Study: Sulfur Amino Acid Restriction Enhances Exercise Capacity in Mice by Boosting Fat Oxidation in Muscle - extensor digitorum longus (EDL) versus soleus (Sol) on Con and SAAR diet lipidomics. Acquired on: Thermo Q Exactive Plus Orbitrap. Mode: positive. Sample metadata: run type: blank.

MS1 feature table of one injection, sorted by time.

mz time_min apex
351.250 9.14 4.6e4
548.393 9.14 4.5e4
416.373 9.14 3.2e4
556.493 9.14 3.0e4
449.360 9.14 2.9e4
472.326 9.14 2.6e4
964.713 9.17 2.3e5
813.572 9.17 2.0e5
491.374 9.17 1.4e5
297.242 9.17 4.8e4
409.367 9.17 3.9e4
379.237 9.19 1.2e5
390.313 9.19 1.1e5
351.325 9.19 7.8e4
542.477 9.19 4.2e4
468.441 9.19 4.0e4
514.446 9.19 3.8e4
444.368 9.19 3.6e4
384.193 9.19 3.4e4
329.268 9.19 2.7e4
628.514 9.19 2.7e4
420.331 9.22 1.8e5
421.367 9.22 6.7e4
250.086 9.22 5.3e4
412.295 9.22 4.8e4
311.179 9.22 4.4e4
251.089 9.22 3.9e4
472.217 9.22 3.6e4
715.598 9.22 3.2e4
584.524 9.22 3.0e4
570.509 9.22 2.8e4
532.275 9.22 2.4e4
444.404 9.22 2.3e4
263.236 9.24 1.6e5
302.245 9.24 1.0e5
469.360 9.24 1.0e5
686.541 9.24 7.0e4
501.375 9.24 3.9e4
389.268 9.27 8.0e4
329.156 9.27 4.3e4
490.374 9.27 3.7e4
557.894 9.27 3.5e4
350.305 9.27 3.5e4
577.446 9.27 3.4e4
495.272 9.27 3.1e4
309.279 9.27 2.9e4
720.626 9.29 6.7e4
572.452 9.29 3.1e4
252.167 9.29 2.5e4
457.349 9.32 1.1e5
396.346 9.32 8.1e4
375.323 9.32 7.1e4
784.749 9.32 5.4e4
538.483 9.32 3.1e4
422.347 9.32 3.1e4
646.379 9.32 2.9e4
564.359 9.32 2.7e4
642.514 9.34 9.5e4
291.081 9.34 8.3e4
300.289 9.34 7.9e4
291.195 9.34 3.2e4
400.269 9.34 2.9e4
374.253 9.34 2.9e4
816.718 9.37 2.4e5
405.333 9.37 2.1e5
775.666 9.37 1.9e5
425.287 9.37 1.8e5
790.702 9.37 1.4e5
673.587 9.37 8.3e4
297.278 9.37 6.3e4
428.409 9.37 5.6e4
734.640 9.37 5.1e4
482.456 9.37 4.3e4
799.666 9.37 3.7e4
425.398 9.37 3.6e4
383.203 9.37 3.0e4
281.099 9.37 2.9e4
369.347 9.39 2.1e5
456.452 9.39 6.2e4
435.367 9.39 6.0e4
365.341 9.39 5.3e4
297.130 9.39 3.5e4
269.135 9.39 3.4e4
448.254 9.39 2.8e4
423.382 9.42 2.2e5
403.305 9.42 1.3e5
510.488 9.42 1.1e5
440.409 9.42 6.6e4
542.260 9.42 5.0e4
524.503 9.42 4.5e4
385.294 9.42 4.4e4
582.457 9.42 3.7e4
834.729 9.42 3.4e4
435.344 9.42 3.1e4
516.353 9.42 2.5e4
593.905 9.44 6.8e4
253.252 9.44 5.5e4
366.108 9.44 4.7e4
496.472 9.44 4.4e4
588.447 9.44 4.2e4
544.420 9.44 3.0e4
591.430 9.44 2.8e4
518.368 9.47 1.8e5
690.978 9.47 1.6e5
598.488 9.47 1.1e5
357.203 9.47 9.5e4
355.320 9.47 8.3e4
341.156 9.47 7.1e4
689.981 9.47 6.5e4
688.983 9.47 6.1e4
658.996 9.47 4.5e4
495.440 9.47 4.3e4
364.159 9.47 4.2e4
436.399 9.47 3.9e4
743.676 9.47 3.6e4
612.519 9.47 3.5e4
524.467 9.47 3.5e4
635.488 9.47 3.4e4
435.383 9.47 3.3e4
552.498 9.47 3.2e4
624.555 9.47 3.1e4
380.278 9.47 2.8e4
420.295 9.47 2.5e4
553.894 9.49 1.8e5
335.221 9.49 1.4e5
540.498 9.49 6.1e4
619.881 9.49 3.9e4
692.015 9.49 3.2e4
571.460 9.49 3.0e4
318.938 9.49 2.9e4
510.451 9.49 2.5e4
637.304 9.51 8.8e4
654.332 9.51 7.7e4
478.446 9.51 5.1e4
315.252 9.51 3.8e4
323.294 9.51 3.4e4
464.430 9.51 2.8e4
413.323 9.54 1.3e5
278.245 9.54 1.2e5
319.299 9.54 1.1e5
891.207 9.54 3.9e4
341.174 9.54 3.3e4
490.446 9.54 3.0e4
440.278 9.54 2.5e4
453.441 9.56 1.7e5
498.451 9.56 1.0e5
399.394 9.56 9.9e4
441.441 9.56 8.7e4
412.389 9.56 8.5e4
427.425 9.56 5.4e4
512.467 9.56 5.0e4
323.146 9.56 5.0e4
417.335 9.56 4.3e4
580.529 9.56 4.3e4
538.431 9.56 4.1e4
337.234 9.56 3.4e4
457.328 9.56 3.4e4
666.599 9.56 3.2e4
554.462 9.59 1.3e5
569.905 9.59 8.4e4
474.378 9.59 5.5e4
432.259 9.59 4.3e4
467.276 9.59 3.6e4
353.156 9.59 3.6e4
285.130 9.59 3.5e4
444.295 9.59 2.9e4
286.310 9.59 2.6e4
414.269 9.61 4.8e4
674.591 9.61 3.6e4
381.187 9.61 3.0e4
483.235 9.61 3.0e4
252.167 9.61 2.6e4
551.895 9.61 2.6e4
608.472 9.64 4.3e4
357.299 9.64 3.9e4
419.225 9.64 3.0e4
493.424 9.64 2.9e4
481.425 9.66 9.0e4
667.634 9.66 6.5e4
503.406 9.66 5.5e4
568.529 9.66 5.3e4
554.514 9.66 4.3e4
295.151 9.66 4.0e4
360.207 9.66 3.5e4
480.244 9.66 3.3e4
411.310 9.69 1.6e5
442.227 9.69 1.1e5
435.419 9.69 8.4e4
494.404 9.69 8.2e4
287.236 9.69 7.4e4
458.383 9.69 6.1e4
400.378 9.69 4.7e4
457.399 9.69 4.3e4
413.231 9.69 3.8e4
392.373 9.69 3.7e4
475.411 9.69 3.7e4
626.534 9.69 3.7e4
476.358 9.69 3.6e4
558.327 9.69 3.6e4
478.301 9.69 3.6e4
602.353 9.69 3.0e4
369.297 9.71 1.3e5
327.135 9.71 1.0e5
709.584 9.71 6.3e4
638.571 9.71 3.5e4
290.159 9.71 3.3e4
497.467 9.73 1.9e5
364.341 9.73 1.3e5
510.436 9.73 1.2e5
270.278 9.73 9.4e4
519.449 9.73 7.2e4
584.572 9.73 6.1e4
573.499 9.73 5.7e4
568.493 9.73 4.7e4
263.164 9.73 4.1e4
505.422 9.73 4.0e4
445.119 9.73 3.7e4
382.170 9.76 5.9e4
936.661 9.76 4.7e4
253.104 9.76 4.6e4
665.655 9.76 4.4e4
371.101 9.76 4.3e4
335.255 9.76 3.4e4
331.284 9.78 2.4e5
431.276 9.78 1.0e5
432.280 9.78 9.3e4
772.728 9.78 8.5e4
400.180 9.78 8.1e4
305.247 9.78 7.0e4
409.294 9.78 5.5e4
266.172 9.78 5.1e4
766.738 9.78 4.5e4
370.331 9.78 4.4e4
440.409 9.78 3.9e4
610.540 9.78 3.6e4
702.399 9.78 3.4e4
449.286 9.78 2.8e4
259.241 9.81 6.9e4
462.269 9.81 2.8e4
426.320 9.83 1.7e5
589.947 9.83 4.5e4
451.414 9.83 3.4e4
448.253 9.83 3.2e4
757.655 9.86 1.1e5
772.691 9.86 1.0e5
892.635 9.86 4.9e4
307.263 9.86 2.9e4
707.029 9.86 2.5e4
798.707 9.88 1.1e5
314.305 9.88 5.0e4
750.557 9.88 4.3e4
621.396 9.88 3.9e4
450.378 9.88 3.8e4
725.396 9.88 3.8e4
251.046 9.88 3.5e4
646.379 9.88 3.1e4
420.344 9.90 1.6e5
744.660 9.90 1.4e5
599.941 9.90 1.2e5
466.409 9.90 8.9e4
538.917 9.90 7.9e4
664.456 9.90 4.3e4
520.420 9.90 3.9e4
386.232 9.90 3.7e4
295.151 9.90 3.7e4
570.508 9.90 3.7e4
504.317 9.90 3.3e4
566.346 9.90 3.0e4
302.268 9.90 2.5e4
536.886 9.93 1.2e5
619.918 9.93 1.0e5
274.274 9.93 4.3e4
758.712 9.93 4.2e4
557.894 9.93 4.2e4
650.004 9.93 4.1e4
334.185 9.93 4.0e4
708.029 9.93 3.5e4
655.998 9.93 3.3e4
286.310 9.93 2.9e4
657.993 9.95 1.9e5
303.289 9.95 9.4e4
325.270 9.95 9.1e4
490.228 9.95 6.7e4
848.607 9.95 6.3e4
616.441 9.95 5.8e4
436.232 9.95 5.4e4
773.731 9.95 4.9e4
271.205 9.95 4.4e4
478.863 9.95 4.0e4
399.346 9.95 3.9e4
444.295 9.95 3.7e4
547.288 9.95 3.7e4
277.216 9.95 3.6e4
325.213 9.95 3.3e4
681.079 9.98 1.3e5
593.905 9.98 1.3e5
349.236 9.98 7.3e4
381.372 9.98 6.9e4
784.728 9.98 5.6e4
339.141 9.98 5.2e4
468.440 9.98 5.1e4
707.605 9.98 4.9e4
423.177 9.98 4.8e4
646.010 9.98 4.6e4
615.945 9.98 4.3e4
379.130 9.98 4.2e4
520.333 9.98 4.1e4
591.946 9.98 4.1e4
584.524 9.98 4.0e4
551.894 9.98 3.9e4
454.373 9.98 3.7e4
542.426 9.98 3.3e4
414.320 9.98 3.3e4
556.456 9.98 3.0e4
255.120 9.98 2.9e4
792.735 10.00 1.9e5
854.790 10.00 1.6e5
682.216 10.00 1.5e5
812.743 10.00 1.4e5
767.733 10.00 9.2e4
796.748 10.00 9.1e4
360.323 10.00 8.1e4
379.281 10.00 7.6e4
610.184 10.00 6.6e4
596.524 10.00 5.8e4
624.235 10.00 5.5e4
394.177 10.00 4.4e4
340.259 10.00 4.1e4
318.938 10.00 4.0e4
479.392 10.00 3.8e4
814.759 10.02 1.9e5
719.604 10.02 1.6e5
740.722 10.02 1.5e5
381.383 10.02 1.3e5
357.299 10.02 1.1e5
804.581 10.05 8.5e4
712.690 10.05 8.2e4
827.696 10.07 1.0e5
339.288 10.07 9.5e4
708.607 10.07 4.9e4
505.388 10.09 2.3e5
830.769 10.09 1.9e5
355.283 10.09 1.9e5
828.717 10.09 1.4e5
367.298 10.09 8.0e4
722.977 10.09 7.7e4
422.383 10.09 4.3e4
876.765 10.12 8.9e4
701.405 10.12 6.1e4
483.376 10.14 2.4e5
745.653 10.14 1.6e5
709.602 10.14 1.4e5
355.298 10.14 1.3e5
701.830 10.14 9.0e4
703.213 10.16 1.9e5
888.774 10.16 1.8e5
665.572 10.16 1.8e5
799.665 10.16 1.4e5
308.294 10.16 1.3e5
463.413 10.16 9.2e4
724.222 10.16 5.7e4
703.402 10.16 5.5e4
803.678 10.16 4.1e4
776.685 10.19 1.2e5
760.555 10.19 1.1e5
805.602 10.19 9.6e4
813.708 10.19 8.2e4
829.720 10.19 7.7e4
707.624 10.19 7.3e4
419.035 10.19 7.2e4
702.020 10.19 7.0e4
295.226 10.19 6.3e4
371.314 10.19 6.0e4
762.679 10.21 1.5e5
518.404 10.21 1.1e5
385.294 10.21 9.9e4
930.857 10.21 6.8e4
407.276 10.21 6.3e4
902.790 10.21 5.4e4
354.336 10.21 4.7e4
459.414 10.23 1.6e5
266.172 10.23 1.5e5
250.177 10.23 1.1e5
362.302 10.23 1.1e5
402.320 10.23 1.1e5
424.281 10.23 9.8e4
468.378 10.23 8.9e4
393.371 10.23 8.6e4
838.700 10.23 7.9e4
923.196 10.23 7.8e4
878.195 10.23 7.8e4
406.291 10.23 7.6e4
793.626 10.23 7.5e4
319.283 10.23 6.9e4
516.208 10.23 6.6e4
307.299 10.23 6.4e4
360.207 10.23 5.5e4
338.003 10.23 5.3e4
318.263 10.23 5.1e4
758.712 10.23 4.9e4
